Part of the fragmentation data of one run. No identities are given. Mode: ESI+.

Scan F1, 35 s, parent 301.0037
140.0741 <4.4>
147.0220 <4.7>
162.0752 <4.4>
169.0683 <4.7>
185.0806 <17.3>
185.1086 <5.0>
186.0877 <45.8>
187.0932 <17.6>
196.1252 <5.0>
204.0284 <13.9>
207.0505 <4.4>
212.0865 <4.4>
215.0170 <6.5>
215.0585 <4.3>
219.0409 <6.2>
219.0662 <5.8>
219.0855 <4.5>
221.0590 <100.0>
223.0524 <9.9>
229.0980 <4.3>
241.0450 <4.5>
299.1479 <10.2>

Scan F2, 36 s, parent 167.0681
84.9492 <5.8>
84.9603 <7.7>
103.0558 <7.9>
107.0862 <12.9>
120.0792 <21.9>
121.0850 <13.1>
123.0461 <15.6>
123.0881 <9.9>
124.0481 <6.0>
125.0591 <5.2>
139.0472 <10.1>
139.1261 <6.0>
142.0392 <9.3>
143.9951 <18.9>
150.0535 <6.8>
151.0425 <5.5>
162.0623 <7.1>
167.0690 <100.0>

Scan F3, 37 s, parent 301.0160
98.9849 <2.8>
141.0566 <8.6>
149.0501 <2.8>
157.0847 <6.8>
159.0739 <3.5>
167.0715 <4.4>
180.0763 <3.4>
185.0790 <13.8>
186.0892 <22.6>
186.1157 <6.7>
206.0205 <5.3>
206.9549 <2.9>
207.0740 <3.4>
221.0587 <100.0>
221.1014 <3.6>
221.1340 <3.3>
222.0580 <11.2>
223.0566 <12.3>
227.0253 <3.3>
284.1825 <2.9>
299.1384 <6.5>
301.0141 <7.6>

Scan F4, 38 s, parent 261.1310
95.0609 <5.6>
107.0254 <6.7>
117.9891 <5.6>
128.0788 <7.5>
141.0278 <9.1>
142.1171 <10.1>
151.0792 <6.9>
156.0526 <5.6>
159.1224 <6.4>
163.0701 <6.4>
183.0573 <5.6>
185.0384 <9.3>
185.0750 <5.6>
197.1182 <6.1>
205.0513 <5.9>
207.0599 <5.9>
218.9597 <9.6>
225.1128 <10.1>
233.0711 <6.1>
241.0330 <5.9>
244.0783 <9.3>
261.1283 <100.0>

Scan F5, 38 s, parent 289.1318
95.0471 <2.7>
97.0298 <2.9>
99.0435 <2.7>
113.0569 <2.5>
123.0413 <2.9>
126.0914 <2.7>
130.0900 <2.6>
144.0563 <2.6>
156.0786 <3.3>
157.0878 <3.7>
159.0815 <3.4>
185.0688 <4.1>
195.1189 <2.7>
203.1053 <3.4>
212.0679 <11.9>
221.0476 <4.6>
230.0793 <48.4>
231.0887 <3.1>
257.1448 <2.8>
271.1196 <7.2>
272.1609 <2.8>
289.1291 <100.0>

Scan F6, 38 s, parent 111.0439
98.5113 <13.4>
111.0427 <100.0>

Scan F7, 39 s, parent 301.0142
80.0479 <3.9>
116.0793 <4.1>
139.0477 <3.9>
155.0765 <4.3>
157.0834 <5.6>
159.0810 <5.5>
163.0806 <4.3>
171.0093 <4.2>
181.0855 <4.0>
185.0825 <23.4>
186.0904 <33.8>
187.0957 <5.1>
204.0322 <9.7>
209.0562 <4.0>
221.0585 <100.0>
222.0596 <9.3>
223.0545 <19.5>
223.0978 <4.6>
263.0872 <4.1>
285.1194 <4.0>
299.1480 <6.7>
301.0114 <18.0>

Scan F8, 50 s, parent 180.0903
100.0425 <4.8>
102.9675 <5.2>
109.0411 <7.1>
114.0070 <5.0>
118.0480 <20.0>
127.0497 <7.4>
143.0548 <9.7>
143.1083 <9.5>
144.0617 <7.6>
151.0352 <6.9>
152.0556 <7.8>
155.0201 <4.3>
156.9619 <4.8>
159.0310 <7.8>
161.0253 <5.7>
161.0565 <6.2>
162.0734 <5.0>
168.0773 <9.3>
171.0858 <100.0>
176.0708 <6.9>
178.0928 <5.0>
180.0917 <48.9>

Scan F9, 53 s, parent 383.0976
112.0496 <6.3>
115.0372 <6.9>
120.0451 <7.2>
139.0350 <11.2>
146.0973 <6.0>
153.0320 <9.5>
156.0791 <7.7>
176.0557 <7.5>
178.0631 <6.9>
183.0982 <54.4>
187.0084 <8.0>
191.0598 <14.3>
196.1029 <6.3>
208.0733 <12.3>
223.1012 <31.8>
225.0678 <6.6>
225.1117 <38.4>
294.1204 <9.7>
302.1271 <6.3>
344.0424 <9.2>
381.2365 <6.3>
383.0960 <100.0>

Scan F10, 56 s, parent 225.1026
97.9912 <78.8>
104.0056 <75.7>
109.0643 <60.6>
113.9608 <90.9>
121.0613 <60.6>
125.0315 <100.0>
126.1109 <87.8>
137.0876 <81.8>
149.0596 <63.6>
149.1317 <48.5>
151.0754 <57.6>
152.0823 <72.7>
169.0114 <78.8>
173.0432 <81.8>
180.0804 <60.6>
181.0461 <72.7>
189.1250 <57.6>
191.0607 <96.9>
202.9828 <57.6>
207.0985 <57.6>
209.0483 <60.6>
209.1323 <60.6>

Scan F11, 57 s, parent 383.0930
128.0710 <5.2>
183.0805 <8.4>
183.1009 <17.1>
185.0453 <14.1>
195.0603 <8.7>
202.0674 <4.8>
209.0696 <11.9>
220.0280 <9.7>
221.0757 <10.4>
223.0602 <7.6>
223.0933 <13.4>
225.0730 <6.1>
225.1087 <34.8>
227.1185 <5.2>
229.1632 <4.8>
239.0545 <4.8>
245.0818 <8.0>
252.1408 <6.7>
261.0615 <4.8>
333.9881 <5.2>
365.1034 <5.2>
383.0949 <100.0>

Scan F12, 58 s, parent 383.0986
143.1055 <7.0>
181.0863 <23.8>
183.0932 <9.8>
185.0424 <9.6>
195.0676 <12.1>
199.0296 <7.2>
210.0895 <6.5>
217.0713 <11.4>
221.0395 <8.8>
223.0966 <9.6>
224.0855 <7.0>
225.1119 <52.0>
226.1113 <10.3>
227.1190 <10.9>
230.9853 <7.0>
253.1149 <7.0>
286.0976 <9.6>
291.1378 <8.8>
306.1367 <8.5>
328.0728 <9.0>
356.1915 <7.2>
383.0948 <100.0>

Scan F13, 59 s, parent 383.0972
85.0274 <8.2>
111.0075 <7.9>
139.0743 <7.9>
155.0463 <6.8>
171.1134 <9.2>
181.0859 <6.8>
183.0992 <44.3>
183.9710 <6.8>
204.0676 <12.5>
208.1322 <7.1>
211.0895 <16.0>
221.0385 <8.4>
221.0738 <8.7>
223.0930 <17.4>
224.0932 <10.6>
225.1086 <77.4>
248.0779 <6.2>
249.1471 <6.2>
267.1717 <7.9>
271.1205 <7.9>
365.1580 <7.6>
383.0943 <100.0>

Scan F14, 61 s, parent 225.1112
97.9861 <7.5>
109.1009 <8.6>
114.0150 <7.2>
117.0680 <6.6>
122.9109 <7.2>
139.1210 <8.6>
151.0782 <7.2>
158.9863 <6.3>
161.0924 <5.5>
172.9337 <6.9>
180.1046 <7.8>
183.0352 <6.9>
191.0261 <7.5>
191.1395 <6.3>
205.1073 <6.9>
206.1520 <6.9>
207.0980 <4.9>
225.1093 <100.0>

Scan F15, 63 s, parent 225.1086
79.0590 <5.2>
95.0818 <3.6>
116.9551 <6.3>
126.0586 <5.6>
129.1041 <4.7>
134.0556 <4.3>
139.0380 <5.6>
139.1000 <4.3>
141.0461 <6.3>
143.1072 <4.3>
166.0483 <6.1>
179.0891 <7.8>
181.0721 <4.5>
185.0094 <5.2>
185.0833 <7.6>
188.0358 <6.1>
190.9634 <4.7>
193.0562 <5.6>
207.0966 <5.8>
207.1214 <5.6>
207.1413 <4.3>
225.1097 <100.0>

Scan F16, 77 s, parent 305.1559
133.1071 <8.4>
137.0557 <4.8>
141.1003 <7.5>
205.0075 <7.2>
207.0829 <5.7>
209.0721 <9.9>
212.0794 <7.5>
225.1158 <12.9>
229.1080 <6.9>
247.0245 <9.3>
249.0585 <7.5>
253.0935 <9.0>
259.0568 <5.4>
260.9176 <7.8>
267.1171 <5.1>
275.1241 <5.7>
286.1655 <4.8>
303.1531 <6.3>
305.1593 <100.0>

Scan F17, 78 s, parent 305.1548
83.0908 <7.6>
135.0176 <8.3>
137.0604 <20.1>
145.1707 <6.2>
151.0337 <8.3>
170.0674 <7.6>
183.0680 <9.3>
183.0957 <11.4>
185.0440 <5.9>
187.0851 <6.9>
205.0829 <10.4>
213.0742 <7.3>
215.0609 <6.2>
230.0504 <10.7>
234.9332 <6.6>
239.0622 <7.6>
242.1063 <6.2>
259.0981 <5.5>
273.0831 <10.4>
292.9019 <6.2>
303.1229 <14.5>
305.1566 <100.0>

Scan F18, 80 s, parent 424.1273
123.0450 <15.7>
137.0615 <2.0>
139.0385 <38.8>
140.0396 <2.8>
147.0457 <4.0>
153.0524 <4.0>
161.0563 <2.7>
165.0526 <8.0>
207.0640 <4.3>
223.0930 <45.8>
224.0959 <3.0>
225.1073 <25.8>
250.0753 <2.0>
273.0756 <3.1>
291.0854 <100.0>
292.0915 <21.0>
293.0919 <4.3>
424.1227 <2.5>

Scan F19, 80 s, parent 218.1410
99.0437 <5.0>
107.0885 <7.9>
111.0815 <6.4>
127.0781 <8.4>
135.1158 <6.7>
137.0952 <5.3>
139.0735 <9.8>
141.0926 <5.3>
155.1044 <15.5>
165.0899 <12.2>
166.1017 <5.0>
167.1020 <5.0>
168.0337 <8.4>
175.1856 <9.5>
181.0843 <6.2>
183.1012 <100.0>
184.1033 <10.5>
199.0940 <5.5>
201.1192 <4.5>
202.1039 <5.0>
208.9850 <7.4>
210.0823 <5.3>

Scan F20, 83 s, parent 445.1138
130.0931 <6.2>
139.0379 <5.8>
151.0354 <9.5>
155.0662 <5.8>
223.0988 <6.2>
225.0997 <6.2>
244.1608 <6.2>
254.1059 <8.0>
259.0485 <8.6>
261.0606 <6.2>
265.1486 <7.4>
283.0434 <6.5>
290.1626 <7.1>
291.0934 <8.9>
297.0186 <6.8>
305.0564 <6.5>
358.0856 <6.2>
376.1442 <6.2>
425.1404 <6.8>
439.0217 <6.8>
443.1584 <16.6>
445.1110 <100.0>

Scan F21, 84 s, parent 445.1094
122.1039 <6.3>
123.0396 <14.5>
175.0613 <9.1>
205.0499 <9.1>
217.0741 <9.1>
225.1098 <7.1>
233.0546 <9.7>
233.1335 <7.4>
241.1007 <6.6>
266.1281 <6.6>
274.0511 <6.8>
279.0831 <6.8>
285.0707 <6.3>
287.9704 <7.4>
306.0481 <9.7>
338.1364 <7.1>
342.0314 <10.3>
350.0417 <9.1>
355.1146 <8.3>
398.0292 <6.8>
443.1478 <10.0>
445.1137 <100.0>

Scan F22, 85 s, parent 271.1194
120.0535 <5.8>
139.0331 <6.4>
149.0968 <6.4>
154.0850 <10.5>
163.0886 <8.8>
174.0246 <7.7>
180.0251 <6.4>
183.0622 <7.5>
192.0315 <7.7>
197.0155 <5.2>
206.9554 <7.5>
212.0709 <5.0>
219.1474 <7.2>
226.0970 <6.9>
228.1162 <11.0>
240.0449 <11.9>
243.0313 <5.0>
245.0722 <5.0>
253.0952 <5.2>
253.1389 <6.4>
254.0984 <5.5>
271.1216 <100.0>

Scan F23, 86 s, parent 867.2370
123.0450 <7.7>
242.0596 <6.2>
251.0933 <6.2>
259.0565 <7.5>
273.0814 <9.0>
285.0164 <6.4>
291.0835 <9.3>
292.0904 <6.9>
328.9957 <5.9>
349.1371 <6.4>
423.0460 <7.5>
440.1715 <7.2>
443.1637 <6.2>
445.1110 <100.0>
446.1145 <30.6>
453.1082 <6.2>
479.9075 <6.9>
539.1439 <6.4>
559.0466 <6.4>
675.2620 <6.7>
685.2939 <6.7>
865.2155 <9.8>

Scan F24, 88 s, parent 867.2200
139.0389 <6.3>
151.0363 <3.9>
161.0270 <4.1>
178.1066 <4.8>
203.0374 <4.6>
225.0423 <4.4>
251.1214 <3.9>
291.0844 <23.4>
292.0888 <11.7>
301.1325 <4.8>
318.0627 <4.4>
393.0471 <4.4>
424.1333 <9.3>
442.1660 <6.1>
445.1096 <100.0>
446.1145 <25.0>
447.1205 <6.3>
448.1287 <4.4>
452.1137 <4.6>
454.2060 <4.4>
471.0529 <4.8>
581.1748 <4.1>

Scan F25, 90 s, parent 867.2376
139.0444 <10.7>
251.0917 <8.8>
270.0525 <4.7>
274.0880 <6.2>
291.0876 <19.5>
292.0923 <9.0>
335.0852 <6.8>
346.0692 <4.9>
349.0760 <5.3>
373.0977 <6.6>
439.0802 <6.0>
445.1103 <100.0>
446.1152 <11.9>
447.1194 <14.0>
462.0742 <5.5>
479.0889 <8.6>
497.1689 <5.5>
498.5854 <5.1>
554.6769 <5.3>
583.1511 <5.3>
620.6038 <5.7>
638.1993 <5.5>

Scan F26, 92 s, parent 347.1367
98.9744 <5.7>
125.0597 <6.8>
151.0388 <6.6>
153.0531 <35.8>
154.0747 <6.4>
155.0716 <7.3>
168.1071 <5.3>
180.0771 <5.3>
185.0796 <100.0>
186.0848 <31.2>
187.0876 <5.9>
196.8995 <5.3>
202.0732 <7.0>
211.0820 <8.8>
212.1308 <5.5>
216.0638 <5.3>
241.1264 <6.8>
251.0959 <5.9>
256.0753 <5.3>
265.0797 <7.3>
284.9999 <5.7>
301.0659 <5.5>

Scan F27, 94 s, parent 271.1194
110.9754 <5.5>
135.0827 <5.7>
139.0397 <8.7>
146.9965 <5.0>
169.0577 <6.9>
184.0900 <10.1>
189.1014 <5.0>
199.1002 <5.0>
209.0711 <15.4>
211.0549 <5.0>
212.0754 <7.6>
226.0827 <6.7>
228.0875 <5.7>
228.1127 <7.3>
231.0407 <7.1>
237.1192 <6.9>
249.0610 <6.9>
253.0710 <6.0>
255.0603 <5.0>
257.0221 <7.1>
260.0924 <5.5>
271.1205 <100.0>

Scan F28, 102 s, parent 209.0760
97.0429 <9.4>
119.0857 <14.2>
125.9846 <5.8>
126.9518 <7.6>
135.1172 <6.4>
153.0933 <6.4>
161.0278 <6.4>
162.9914 <4.8>
169.0456 <6.7>
171.0847 <9.4>
181.0688 <8.8>
191.0669 <6.4>
193.0802 <6.7>
193.1688 <8.5>
203.0622 <5.8>
205.0345 <5.2>
209.0796 <100.0>

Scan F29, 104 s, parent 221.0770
85.0659 <4.7>
89.0589 <7.6>
113.9617 <5.1>
114.0543 <6.0>
149.0958 <10.0>
153.0539 <5.3>
156.0047 <5.8>
158.9319 <5.3>
163.0152 <7.3>
167.0650 <9.8>
169.0517 <5.1>
171.9962 <7.1>
175.1203 <5.1>
177.0839 <4.5>
178.0812 <6.5>
181.0812 <4.5>
186.0741 <4.9>
188.0712 <7.3>
192.0633 <7.3>
194.0506 <4.5>
207.0857 <4.5>
221.0768 <100.0>

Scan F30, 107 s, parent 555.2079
133.0491 <6.5>
137.0229 <6.1>
184.0733 <5.9>
203.1562 <5.5>
208.8373 <5.7>
209.0770 <100.0>
210.0839 <10.0>
234.0675 <6.5>
269.1555 <5.5>
276.0689 <6.3>
278.1303 <6.3>
281.0236 <5.7>
281.0941 <10.8>
283.1524 <13.8>
295.1211 <5.9>
299.1193 <6.3>
320.1145 <7.3>
327.1738 <7.1>
369.1163 <15.9>
401.0897 <5.9>
439.1385 <5.7>
477.2447 <6.5>

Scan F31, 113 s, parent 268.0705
83.0528 <46.8>
86.9526 <44.7>
123.0431 <51.1>
128.0551 <53.2>
145.1033 <48.9>
153.0554 <51.1>
165.0180 <55.4>
185.0839 <61.7>
187.0443 <83.0>
189.0776 <55.4>
189.1793 <46.8>
193.0789 <51.1>
195.0282 <59.6>
197.1430 <61.7>
209.0758 <53.2>
210.0365 <55.4>
217.0754 <59.6>
223.1054 <59.6>
238.0620 <53.2>
249.0755 <100.0>
249.1104 <93.6>
249.1493 <51.1>

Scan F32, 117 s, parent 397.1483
136.0698 <7.3>
146.0721 <4.0>
167.0742 <6.0>
185.0424 <13.5>
200.1183 <5.7>
209.0775 <18.1>
209.1216 <5.9>
219.0674 <4.0>
222.0608 <7.0>
225.1154 <5.9>
234.0841 <19.9>
235.0886 <4.1>
251.1317 <6.0>
273.1740 <4.5>
274.0642 <4.1>
310.0817 <4.6>
331.1086 <4.3>
343.1429 <4.3>
355.1209 <4.1>
395.1364 <7.0>
395.1678 <5.9>
397.1492 <100.0>

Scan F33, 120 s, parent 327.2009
89.0603 <79.3>
90.0634 <5.0>
112.0824 <5.0>
131.0688 <5.0>
133.0849 <64.6>
137.0962 <5.5>
155.1014 <4.3>
173.0564 <4.6>
175.0961 <4.3>
177.1108 <26.6>
183.0660 <5.1>
185.0808 <4.5>
195.1199 <7.5>
242.0944 <4.6>
259.0666 <15.2>
268.0711 <6.8>
283.1747 <4.8>
284.1767 <5.7>
310.1301 <5.0>
325.1266 <6.9>
325.1604 <6.2>
327.1986 <100.0>

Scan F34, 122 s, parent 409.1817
140.0510 <4.7>
145.0515 <4.9>
188.9182 <6.1>
192.0975 <6.1>
194.9345 <5.3>
207.0505 <8.2>
209.0779 <9.0>
211.1009 <7.6>
233.0736 <5.7>
239.1276 <5.1>
248.1336 <4.7>
251.1221 <6.6>
261.0681 <4.9>
275.0798 <7.2>
282.1301 <4.9>
327.1611 <5.3>
346.6639 <5.5>
365.1466 <7.6>
393.1868 <7.2>
403.2423 <4.9>
407.1868 <12.7>
409.1838 <100.0>

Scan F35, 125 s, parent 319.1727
87.0491 <5.6>
88.0496 <6.0>
107.0472 <6.0>
133.0535 <5.4>
151.0791 <5.2>
157.0948 <10.2>
162.9711 <7.7>
182.0580 <5.4>
194.0601 <4.6>
197.0733 <7.0>
197.1155 <6.4>
197.1417 <5.2>
211.1390 <4.6>
219.1043 <5.0>
265.1452 <9.5>
266.1495 <7.7>
282.1396 <6.2>
299.1616 <5.0>
300.1881 <4.8>
313.0884 <7.0>
317.1098 <5.0>
319.1746 <100.0>

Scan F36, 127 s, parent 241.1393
86.0620 <6.2>
97.1025 <7.1>
107.0874 <5.5>
111.0813 <5.7>
115.0509 <6.2>
120.0893 <5.7>
141.1110 <5.3>
151.0778 <8.4>
154.0914 <7.3>
155.1043 <5.3>
193.1221 <5.9>
195.1373 <5.5>
197.1255 <6.4>
199.1044 <5.5>
203.0574 <8.0>
207.1347 <9.4>
222.1475 <5.3>
223.0910 <6.8>
223.1334 <13.9>
237.0560 <6.6>
239.1071 <5.7>
241.1412 <100.0>

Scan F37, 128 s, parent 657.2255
156.0119 <49.1>
185.1192 <5.0>
189.1266 <5.7>
219.1391 <5.8>
271.0322 <100.0>
272.0329 <12.6>
273.0302 <11.4>
273.0771 <4.9>
314.0390 <4.6>
325.1616 <6.1>
344.1708 <4.6>
344.6597 <5.4>
347.2292 <5.4>
368.1012 <4.7>
369.1832 <5.0>
409.1901 <8.0>
410.1499 <4.7>
461.1571 <4.5>
489.7685 <4.9>
491.0646 <5.8>
508.0733 <5.5>
527.9033 <5.4>

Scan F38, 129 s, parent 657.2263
149.0944 <5.9>
156.0116 <51.7>
157.0217 <5.4>
163.0657 <3.5>
177.0869 <4.7>
223.1610 <5.0>
225.1483 <4.5>
235.1283 <4.0>
269.1423 <6.3>
271.0326 <100.0>
272.0326 <18.5>
273.0277 <14.0>
281.1552 <4.3>
295.0604 <4.0>
351.2350 <4.7>
369.2032 <3.5>
409.1761 <5.3>
409.2101 <7.9>
410.1889 <4.1>
496.7732 <3.5>
571.6856 <7.7>
650.4880 <4.5>

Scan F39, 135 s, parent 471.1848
95.0517 <0.9>
113.0218 <0.9>
169.0500 <1.0>
178.0461 <1.3>
181.0474 <1.2>
185.0404 <2.4>
201.0355 <0.9>
232.0647 <1.6>
233.0696 <1.0>
234.0857 <6.6>
235.0959 <1.1>
243.0895 <1.2>
251.1318 <1.0>
259.0816 <3.1>
265.1410 <1.5>
267.1582 <1.2>
283.1517 <3.6>
441.1713 <2.2>
443.1707 <1.2>
468.6709 <1.7>
469.1630 <12.9>
471.1837 <100.0>

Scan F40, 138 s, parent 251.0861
81.0684 <21.8>
85.0314 <17.6>
93.0683 <15.9>
98.0689 <15.3>
98.9724 <14.7>
111.0802 <14.7>
129.0666 <14.7>
134.1046 <11.8>
136.0943 <12.9>
141.0562 <14.7>
146.0602 <17.1>
146.9201 <12.9>
155.1047 <18.8>
158.9954 <21.2>
164.1209 <18.8>
165.0540 <18.8>
169.0170 <13.5>
198.1401 <13.5>
212.0708 <15.3>
233.0728 <17.6>
240.0930 <13.5>
251.0851 <100.0>

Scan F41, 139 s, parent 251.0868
97.0076 <11.8>
107.0820 <15.4>
109.0964 <17.2>
113.0539 <13.6>
125.0955 <14.2>
127.0380 <16.0>
131.0009 <16.6>
143.0437 <13.0>
157.0963 <16.6>
160.0769 <14.8>
169.1200 <11.8>
175.0746 <15.4>
178.0995 <17.8>
192.0409 <12.4>
194.1288 <13.6>
206.0811 <14.2>
206.1054 <13.0>
211.0957 <13.6>
235.1407 <16.6>
238.0489 <21.3>
249.1150 <14.2>
251.0879 <100.0>

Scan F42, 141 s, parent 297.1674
93.0698 <5.4>
119.0552 <6.9>
137.0289 <4.6>
142.1118 <6.0>
143.1056 <12.0>
153.0546 <5.3>
153.0918 <5.8>
157.0529 <5.8>
172.0777 <5.6>
181.0538 <9.7>
190.0148 <5.1>
235.0633 <6.0>
235.1312 <6.9>
237.0278 <5.4>
237.1239 <6.5>
247.0824 <7.9>
277.1766 <5.3>
279.1855 <7.0>
281.1676 <5.8>
295.1207 <7.7>
295.1552 <12.3>
297.1670 <100.0>

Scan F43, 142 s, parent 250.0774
87.0433 <36.9>
102.9682 <44.6>
107.0490 <100.0>
111.0753 <55.4>
174.1459 <49.2>
176.0641 <41.5>
179.1052 <43.1>
184.0546 <46.1>
187.1069 <43.1>
189.0131 <52.3>
193.0599 <60.0>
194.0333 <41.5>
199.1124 <52.3>
201.0027 <66.1>
204.0391 <44.6>
213.1025 <43.1>
219.0208 <40.0>
221.0431 <38.5>
224.0947 <61.5>
229.0617 <40.0>
245.0928 <55.4>
250.0738 <84.6>

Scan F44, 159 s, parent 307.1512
83.0486 <2.7>
86.0976 <3.0>
107.0890 <2.7>
119.0188 <3.3>
133.0329 <3.7>
148.0620 <2.7>
165.0954 <3.1>
171.0959 <3.4>
185.0935 <4.0>
203.1621 <3.4>
214.1068 <3.4>
223.1327 <3.0>
229.0591 <3.1>
231.0919 <4.8>
241.0800 <3.0>
251.1238 <4.8>
265.0715 <3.2>
285.1238 <3.0>
292.1759 <3.2>
305.0921 <4.8>
305.1308 <14.3>
307.1494 <100.0>

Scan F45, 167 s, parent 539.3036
137.0580 <4.2>
151.0399 <2.6>
151.0727 <2.4>
179.0786 <2.6>
181.0500 <51.1>
182.0530 <5.6>
197.0796 <7.7>
198.0851 <4.6>
199.0606 <5.0>
267.1546 <17.4>
268.1587 <3.7>
293.1368 <3.3>
295.1536 <2.7>
319.1044 <2.3>
325.0948 <4.8>
327.1606 <3.2>
343.1024 <6.0>
344.1034 <2.8>
375.1331 <3.1>
537.2203 <3.5>
537.2783 <3.4>
539.3008 <100.0>

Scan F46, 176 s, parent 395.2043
135.1169 <1.4>
167.0692 <8.6>
168.0753 <1.7>
191.0664 <1.2>
205.1316 <0.9>
209.0808 <0.9>
211.0917 <1.8>
215.0960 <0.8>
227.0583 <1.0>
263.0792 <1.7>
281.1330 <1.2>
291.0939 <0.9>
300.1441 <0.9>
306.0376 <0.9>
311.1852 <0.8>
333.2038 <0.8>
335.2296 <1.4>
339.1661 <1.7>
357.1730 <1.0>
373.2403 <0.9>
393.1876 <29.6>
395.2032 <100.0>

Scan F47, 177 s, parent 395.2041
123.0900 <1.5>
148.1111 <0.8>
159.0819 <0.9>
167.0698 <7.2>
197.9760 <0.9>
211.0816 <1.5>
215.0937 <0.8>
245.1127 <0.9>
263.0773 <1.4>
269.1088 <0.9>
279.0425 <0.8>
280.1572 <0.8>
283.1203 <0.8>
299.1389 <1.0>
300.1547 <1.0>
333.2057 <1.0>
339.1819 <1.0>
340.6959 <0.8>
375.2267 <1.1>
392.6996 <2.8>
393.1871 <28.9>
395.2029 <100.0>

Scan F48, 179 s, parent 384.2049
89.0578 <3.4>
111.0427 <3.4>
127.0743 <2.1>
133.0875 <6.8>
139.1148 <2.1>
141.0893 <2.1>
153.0886 <2.8>
162.1342 <3.0>
166.0872 <3.0>
181.0907 <2.7>
188.0990 <4.2>
210.1191 <6.0>
211.0953 <2.6>
219.1342 <2.1>
225.1092 <3.2>
232.1347 <3.9>
349.1869 <2.2>
366.1889 <3.0>
381.6978 <7.6>
382.1926 <3.5>
382.2295 <3.6>
384.2050 <100.0>

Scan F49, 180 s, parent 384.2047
83.0480 <3.5>
89.0598 <4.0>
109.0675 <3.2>
128.0786 <3.3>
141.0927 <3.0>
144.0791 <5.6>
151.0720 <2.9>
158.9959 <2.9>
166.0875 <3.4>
171.0757 <3.0>
203.0762 <3.3>
247.0907 <5.0>
279.0490 <3.8>
337.1100 <4.5>
347.1875 <3.4>
353.1721 <2.9>
365.1955 <4.3>
366.4448 <3.2>
381.7063 <5.9>
382.1868 <8.7>
382.2275 <8.3>
384.2050 <100.0>

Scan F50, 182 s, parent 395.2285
89.0594 <71.3>
99.0433 <8.4>
102.0694 <12.7>
124.0798 <11.8>
133.0836 <69.2>
144.0770 <76.3>
164.1077 <8.0>
166.0880 <100.0>
177.1087 <26.9>
188.1071 <16.8>
195.0985 <11.2>
207.1023 <9.1>
210.1150 <27.4>
221.1385 <16.2>
254.1358 <10.3>
283.1738 <12.7>
327.2018 <8.4>
347.1689 <9.9>
375.1910 <8.0>
377.1953 <9.9>
393.1857 <24.4>
393.2246 <16.2>

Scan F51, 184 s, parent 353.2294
99.0461 <10.7>
107.0470 <9.4>
153.0966 <9.8>
171.1187 <6.5>
193.0875 <6.2>
197.1365 <6.2>
206.1338 <10.9>
237.1074 <14.7>
247.0886 <6.5>
251.1443 <6.3>
251.1618 <7.6>
258.0847 <23.4>
289.0833 <8.7>
323.3943 <6.0>
333.1544 <6.5>
335.2154 <17.4>
336.2184 <6.3>
349.1157 <6.2>
351.1157 <12.0>
351.1767 <94.6>
351.2099 <37.3>
353.2272 <100.0>

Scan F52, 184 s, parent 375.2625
79.0586 <21.2>
83.0501 <100.0>
93.0714 <11.5>
99.0792 <19.4>
115.0795 <12.6>
116.0692 <13.7>
127.0748 <16.2>
141.0871 <14.0>
151.0374 <18.0>
157.0845 <11.9>
158.1151 <29.1>
177.0911 <11.9>
178.1274 <12.6>
191.1019 <15.5>
233.0639 <18.0>
267.0823 <19.4>
278.1550 <11.9>
319.0384 <12.6>
358.1951 <14.0>
359.1227 <17.3>
373.1968 <22.3>
375.2664 <55.8>

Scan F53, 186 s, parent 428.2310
89.0596 <7.3>
109.0307 <2.6>
133.0832 <3.1>
144.0751 <3.3>
145.1054 <3.2>
157.1022 <3.0>
171.0659 <2.9>
178.0545 <3.7>
210.1169 <7.2>
219.1316 <2.7>
232.1263 <3.5>
385.1541 <2.7>
409.2582 <2.7>
417.2211 <3.0>
417.7396 <3.2>
418.7311 <2.8>
425.2227 <3.7>
425.2604 <3.0>
425.7211 <9.8>
426.2028 <4.0>
426.2363 <9.4>
428.2299 <100.0>

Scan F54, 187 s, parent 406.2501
80.0543 <29.8>
87.0418 <15.5>
89.0585 <83.1>
90.0637 <12.0>
102.0687 <29.5>
111.0767 <12.0>
124.0813 <18.4>
133.0844 <100.0>
146.0919 <20.5>
155.0997 <16.1>
168.1093 <12.6>
177.1122 <56.2>
178.1106 <15.8>
193.0495 <12.0>
221.1384 <34.2>
231.1192 <12.6>
235.0603 <14.0>
243.1715 <12.0>
265.1569 <17.0>
301.1081 <12.6>
389.1976 <15.5>
404.2140 <24.0>

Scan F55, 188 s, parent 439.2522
89.0594 <100.0>
102.0671 <12.2>
133.0850 <92.1>
139.0783 <10.8>
144.0770 <43.0>
146.0929 <13.1>
155.1021 <10.6>
166.0898 <81.1>
177.1119 <71.6>
188.1029 <50.4>
199.1238 <12.8>
210.1152 <55.4>
221.1365 <35.4>
232.1324 <25.7>
243.1490 <16.9>
324.1519 <9.2>
353.2155 <12.2>
373.1075 <11.3>
373.2050 <9.2>
437.1402 <14.0>
437.1884 <25.9>
437.2457 <64.6>

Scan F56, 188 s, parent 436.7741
80.0540 <14.7>
87.0426 <23.5>
89.0592 <80.8>
90.0601 <11.2>
102.0664 <24.8>
131.0722 <10.1>
133.0850 <86.7>
144.0768 <41.1>
153.0963 <13.9>
155.1004 <21.3>
166.0894 <56.5>
177.1116 <100.0>
181.0486 <21.9>
188.1053 <29.1>
199.1243 <18.7>
221.1352 <15.5>
223.0924 <13.1>
232.1254 <21.6>
243.1550 <20.8>
428.2557 <15.2>
435.1990 <35.5>
435.2294 <65.9>

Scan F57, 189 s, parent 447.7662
89.0597 <100.0>
133.0852 <76.3>
135.0769 <20.0>
166.0913 <30.0>
176.0701 <17.3>
177.1117 <30.9>
188.1038 <40.0>
194.1166 <19.6>
207.1091 <17.7>
210.1140 <22.7>
221.1375 <58.2>
225.1644 <20.0>
232.1294 <42.3>
247.0954 <17.3>
254.1429 <25.9>
262.1183 <24.5>
266.1699 <19.1>
331.1809 <16.8>
439.2535 <30.5>
439.7563 <21.8>
440.2811 <17.7>
445.1988 <17.7>

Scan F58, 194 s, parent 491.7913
87.0443 <28.9>
89.0588 <100.0>
111.0759 <25.9>
131.0687 <27.7>
133.0848 <63.9>
166.0931 <48.8>
188.1011 <68.7>
210.1164 <63.9>
223.1067 <27.1>
251.0780 <24.1>
254.1441 <37.9>
265.1420 <24.1>
276.1595 <25.3>
287.0674 <23.5>
298.1764 <22.3>
443.2208 <22.3>
473.2938 <25.3>
474.2216 <22.3>
483.2863 <84.9>
483.7819 <42.2>
484.2869 <24.1>
489.2962 <36.1>

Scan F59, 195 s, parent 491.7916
89.0597 <100.0>
124.0806 <27.9>
133.0824 <45.7>
146.0949 <30.1>
166.0897 <34.9>
177.1132 <72.0>
188.1012 <38.7>
210.1147 <74.7>
221.1468 <44.1>
232.1296 <77.4>
254.1434 <73.1>
265.1316 <25.8>
276.1603 <27.4>
320.1828 <33.3>
395.7465 <24.2>
453.2063 <27.4>
476.2353 <27.9>
483.2770 <91.4>
483.7805 <38.2>
484.5905 <28.5>
489.1808 <29.0>
489.2108 <32.8>

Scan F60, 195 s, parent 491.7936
89.0613 <70.9>
102.0651 <38.5>
117.0953 <17.5>
133.0863 <100.0>
155.0912 <16.7>
155.1156 <20.5>
166.0917 <73.9>
177.1127 <25.6>
188.1088 <26.9>
199.1232 <43.6>
210.1166 <43.2>
221.1369 <37.6>
223.0946 <15.8>
232.1257 <18.8>
276.1588 <22.2>
288.0681 <17.5>
295.1526 <15.8>
481.8066 <17.9>
483.2812 <29.1>
489.2358 <23.1>
489.3011 <16.7>
490.2282 <16.2>

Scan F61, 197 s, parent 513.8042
89.0605 <100.0>
99.0451 <19.0>
133.0873 <70.1>
144.0752 <17.0>
166.0889 <19.0>
177.1080 <26.2>
183.1038 <20.4>
188.1033 <18.4>
210.1338 <24.1>
211.1613 <32.0>
232.1311 <39.8>
237.0121 <17.3>
249.1602 <16.0>
276.1576 <22.4>
277.1026 <13.9>
298.1649 <24.1>
493.2348 <14.6>
505.3031 <19.0>
505.7972 <26.5>
511.2365 <17.0>
511.3061 <38.4>
513.7975 <45.2>

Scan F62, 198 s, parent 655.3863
177.1093 <5.5>
181.0504 <9.2>
193.0942 <4.9>
209.0758 <4.9>
233.1131 <5.0>
267.0868 <5.7>
293.0765 <4.6>
295.2021 <5.3>
323.1444 <8.7>
335.1780 <4.8>
337.1638 <5.7>
338.1472 <4.6>
349.2160 <5.2>
351.2142 <4.8>
454.2062 <5.5>
459.2766 <8.0>
533.5629 <4.8>
576.2377 <5.6>
652.2583 <6.2>
652.8585 <4.8>
653.3797 <11.5>
655.3892 <100.0>

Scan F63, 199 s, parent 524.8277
89.0581 <90.8>
122.0590 <14.5>
133.0849 <77.5>
144.0814 <19.0>
166.0894 <53.6>
177.1118 <89.8>
181.0482 <66.1>
188.1037 <100.0>
199.0675 <21.2>
199.1215 <20.9>
221.1379 <35.7>
232.1307 <16.2>
244.1531 <11.7>
265.1668 <18.7>
326.1037 <13.7>
337.1962 <12.5>
505.2902 <17.5>
516.3129 <13.0>
522.3085 <22.2>
523.1724 <33.9>
523.2696 <84.5>
524.8264 <20.7>
